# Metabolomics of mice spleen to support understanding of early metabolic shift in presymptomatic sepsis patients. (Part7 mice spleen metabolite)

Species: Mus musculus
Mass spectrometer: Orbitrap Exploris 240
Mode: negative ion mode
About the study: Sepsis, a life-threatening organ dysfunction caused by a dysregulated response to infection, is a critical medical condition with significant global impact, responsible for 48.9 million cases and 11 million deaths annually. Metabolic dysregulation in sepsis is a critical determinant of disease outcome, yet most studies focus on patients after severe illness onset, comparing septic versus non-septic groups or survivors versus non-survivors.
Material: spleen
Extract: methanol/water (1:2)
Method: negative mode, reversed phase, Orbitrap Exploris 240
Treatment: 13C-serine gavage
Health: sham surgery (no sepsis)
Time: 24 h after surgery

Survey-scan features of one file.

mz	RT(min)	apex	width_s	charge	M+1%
157.872	1.29	1.6e5	3	-	-
269.942	1.29	1.3e5	3	-	-
297.955	1.29	1.1e5	3	-	-
277.973	1.29	1.0e5	4	-	-
246.874	1.29	8.6e4	3	-	-
341.895	1.29	7.5e4	4	-	-
307.915	1.29	5.3e4	3	-	-
272.054	1.30	4.4e5	3	1	11
333.932	1.30	2.3e5	3	-	-
350.071	1.30	2.1e5	3	-	-
197.808	1.30	1.7e5	10	-	-
236.078	1.30	1.6e5	3	-	-
329.948	1.30	1.3e5	4	-	-
195.811	1.30	1.2e5	3	-	-
205.840	1.30	1.1e5	11	-	-
164.039	1.30	8.1e4	3	-	-
116.035	1.30	7.9e4	4	-	-
299.073	1.30	7.7e4	3	-	-
174.088	1.30	7.4e4	3	-	-
331.946	1.30	7.4e4	5	-	-
339.898	1.30	7.3e4	4	-	-
234.056	1.30	6.0e4	3	-	-
177.913	1.30	5.1e4	4	-	-
242.079	1.31	1.7e5	3	-	-
335.929	1.31	1.5e5	3	-	-
207.045	1.31	1.1e5	3	-	-
257.819	1.31	9.1e4	10	-	-
293.971	1.31	8.8e4	4	-	-
199.805	1.31	6.6e4	5	-	-
257.072	1.32	3.9e5	3	-	-
202.084	1.32	2.6e5	3	-	-
275.908	1.32	2.1e5	4	-	-
237.934	1.32	1.5e5	3	-	-
247.963	1.32	7.3e4	5	-	-
381.937	1.32	4.9e4	3	-	-
308.971	1.32	4.9e4	5	-	-
396.163	1.33	3.0e5	3	-	-
232.094	1.33	2.9e5	3	-	-
269.927	1.33	1.8e5	3	-	-
220.083	1.33	1.8e5	3	-	-
266.088	1.33	1.3e5	3	-	-
340.964	1.33	7.4e4	3	-	-
344.948	1.33	6.7e4	5	-	-
289.985	1.33	6.1e4	4	-	-
311.884	1.34	3.0e5	3	-	-
299.938	1.34	2.0e5	3	-	-
110.985	1.34	2.0e5	3	-	-
263.961	1.34	1.7e5	3	-	-
301.935	1.34	1.4e5	3	-	-
345.864	1.34	1.2e5	3	-	-
271.924	1.34	1.1e5	3	-	-
422.107	1.34	1.0e5	3	-	-
347.861	1.34	1.0e5	3	-	-
283.939	1.34	8.0e4	4	-	-
273.990	1.34	7.9e4	3	-	-
316.025	1.34	6.6e4	5	-	-
274.919	1.34	6.4e4	3	-	-
254.986	1.34	6.0e4	3	-	-
284.948	1.34	5.7e4	3	-	-
313.881	1.34	4.9e4	3	-	-
265.958	1.34	4.8e4	3	-	-
368.059	1.35	4.1e5	3	1	16
262.105	1.35	3.6e5	3	1	9
152.002	1.35	2.7e5	3	-	-
116.929	1.35	1.8e5	8	-	-
110.976	1.35	1.1e5	3	-	-
225.897	1.37	4.4e5	10	-	-
135.902	1.37	3.5e5	10	-	-
215.869	1.37	2.9e5	7	-	-
215.905	1.37	2.5e5	2	-	-
125.873	1.37	2.5e5	7	-	-
274.152	1.37	2.4e5	3	1	12
179.928	1.37	1.7e5	3	-	-
157.037	1.37	1.7e5	3	-	-
227.895	1.37	1.5e5	7	-	-
217.902	1.37	1.4e5	2	-	-
137.899	1.37	1.2e5	10	-	-
197.902	1.37	1.1e5	7	-	-
189.957	1.37	1.0e5	3	-	-
239.903	1.37	6.1e4	10	-	-
238.094	1.37	6.0e4	3	-	-
168.836	1.37	5.1e4	7	-	-
288.132	1.38	2.2e5	3	-	-
136.863	1.38	1.6e5	9	-	-
270.121	1.38	1.1e5	3	-	-
229.874	1.38	9.6e4	6	-	-
128.878	1.38	9.3e4	4	-	-
170.871	1.38	9.2e4	5	-	-
134.988	1.38	8.4e4	12	-	-
136.910	1.38	8.3e4	5	-	-
170.833	1.38	7.5e4	10	-	-
172.868	1.38	7.1e4	5	-	-
221.843	1.38	7.0e4	7	-	-
349.868	1.38	6.7e4	5	-	-
180.900	1.38	5.2e4	6	-	-
313.953	1.39	3.7e5	3	-	-
105.019	1.39	2.8e5	3	-	-
215.160	1.39	2.7e5	3	-	-
206.103	1.39	2.7e5	3	-	-
315.950	1.39	2.3e5	3	-	-
